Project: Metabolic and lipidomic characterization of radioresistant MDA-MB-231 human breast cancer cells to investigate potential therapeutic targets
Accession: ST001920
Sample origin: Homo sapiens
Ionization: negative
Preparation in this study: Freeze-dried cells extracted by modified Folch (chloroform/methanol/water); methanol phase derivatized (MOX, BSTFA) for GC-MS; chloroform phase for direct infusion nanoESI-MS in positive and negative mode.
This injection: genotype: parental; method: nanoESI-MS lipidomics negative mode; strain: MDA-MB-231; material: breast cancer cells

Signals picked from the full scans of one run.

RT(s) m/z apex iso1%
60 862.5 3.2e3 -
60 557.9 3.1e3 -
60 783.6 3.1e3 -
60 804.4 3.0e3 68
60 641.4 2.7e3 -
60 746.6 2.5e3 -
60 1014.6 2.4e3 -
60 817.6 2.2e3 -
60 790.4 4.4e3 -
60 836.5 4.3e3 -
60 551.2 3.7e3 -
60 613.7 3.3e3 -
60 776.6 3.2e3 -
60 1030.5 2.3e3 -
60 608.1 5.6e3 -
60 557.4 3.5e3 -
60 509.4 3.1e3 -
60 857.8 2.5e3 -
60 578.9 2.3e3 -
60 595.7 4.6e3 -
60 606.8 3.9e3 -
60 611.8 3.6e3 -
60 576.3 3.3e3 -
60 792.4 3.0e3 -
60 624.0 2.4e3 -
61 745.6 2.3e3 -
61 622.2 2.3e3 -
61 607.8 4.2e3 -
61 618.3 3.1e3 -
61 630.2 2.5e3 -
61 809.2 4.2e3 -
61 864.6 3.8e3 -
61 762.4 3.4e3 -
61 540.1 3.3e3 -
61 632.6 3.1e3 -
61 591.6 2.6e3 -
61 821.6 2.3e3 -
61 818.4 5.7e3 53
61 835.6 5.0e3 -
61 634.0 2.9e3 -
